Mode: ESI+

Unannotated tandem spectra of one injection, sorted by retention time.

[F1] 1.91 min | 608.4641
#|Mass|Height
1|200.9646|6
2|226.9527|17
3|284.9492|6
4|299.9854|6
5|304.9585|6
6|336.9243|19
7|362.9252|9
8|363.0268|6
9|404.9164|13
10|468.9798|7
11|498.8257|8
12|531.7812|7
13|590.4654|9
14|608.4722|100

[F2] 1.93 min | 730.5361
#|Mass|Height
1|216.9229|3
2|226.9520|12
3|242.9279|2
4|276.2704|2
5|329.0785|2
6|398.8348|3
7|450.2740|2
8|450.3056|3
9|460.8716|2
10|461.2185|2
11|483.1768|2
12|661.1566|2
13|727.5250|2
14|730.5383|100

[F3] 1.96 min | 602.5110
#|Mass|Height
1|198.9557|18
2|220.9335|10
3|226.8974|11
4|226.9518|34
5|226.9890|12
6|286.9865|13
7|288.9208|29
8|304.8772|11
9|386.8987|10
10|415.2454|11
11|415.2656|12
12|464.9012|13
13|497.8992|11
14|602.5155|100

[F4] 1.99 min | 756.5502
#|Mass|Height
1|226.9479|6
2|267.9232|4
3|288.9271|2
4|345.1994|2
5|429.3409|3
6|476.3067|2
7|497.8387|3
8|575.5094|2
9|575.5234|2
10|679.0134|2
11|752.5456|3
12|754.5405|2
13|754.5719|4
14|756.5537|100

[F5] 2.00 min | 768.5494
#|Mass|Height
1|220.9278|7
2|226.9527|49
3|244.9323|6
4|288.9201|15
5|289.9166|7
6|429.3296|41
7|508.8649|9
8|552.8409|6
9|590.8284|7
10|765.5569|22
11|765.5802|30
12|766.5772|8
13|768.5471|91
14|768.5529|100

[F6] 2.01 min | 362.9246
#|Mass|Height
1|206.9943|21
2|208.2273|22
3|225.9217|21
4|226.9415|45
5|226.9529|100
6|229.0525|23
7|232.9286|21
8|244.9051|23
9|244.9242|21
10|245.2310|20
11|248.9487|27
12|252.9572|20
13|277.2931|28
14|277.9052|23

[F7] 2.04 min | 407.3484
#|Mass|Height
1|195.1251|56
2|195.1417|16
3|202.9770|12
4|226.9491|13
5|251.7146|17
6|254.9233|12
7|259.1101|12
8|263.8752|12
9|279.1636|19
10|300.9167|13
11|332.8434|14
12|398.2592|12
13|405.7636|12
14|407.3495|100

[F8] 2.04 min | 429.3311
#|Mass|Height
1|209.9782|6
2|222.8765|7
3|226.9508|65
4|226.9944|21
5|230.1311|7
6|275.2880|7
7|278.9116|7
8|294.8804|17
9|294.9400|6
10|331.9267|9
11|336.8985|8
12|390.8431|6
13|415.2543|10
14|429.3304|100

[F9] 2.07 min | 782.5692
#|Mass|Height
1|337.2708|1
2|502.3318|1
3|520.3391|2
4|521.3468|1
5|599.5062|1
6|762.4988|1
7|779.5850|1
8|780.5829|1
9|782.5729|100

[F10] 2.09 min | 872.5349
#|Mass|Height
1|465.2347|7
2|599.5044|31
3|600.5060|12
4|621.4850|97
5|621.5508|6
6|622.4885|35
7|623.4907|8
8|745.4771|59
9|745.5182|10
10|746.4777|23
11|804.5528|100
12|805.5609|42
13|806.5552|11
14|872.5444|94

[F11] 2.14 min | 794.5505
#|Mass|Height
1|599.4995|15
2|599.5209|6
3|600.5109|8
4|621.4823|20
5|622.4869|5
6|745.4861|7
7|778.5951|21
8|779.5796|14
9|782.5741|38
10|783.5696|14
11|783.5906|6
12|784.4941|11
13|784.5881|8
14|794.5568|100

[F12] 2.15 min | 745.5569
#|Mass|Height
1|200.9520|3
2|226.9498|9
3|461.2012|3
4|465.3070|4
5|482.3211|5
6|600.5191|3
7|601.5001|3
8|601.5234|3
9|602.5062|3
10|708.5520|3
11|742.5002|3
12|742.5220|4
13|743.5159|4
14|745.5612|100
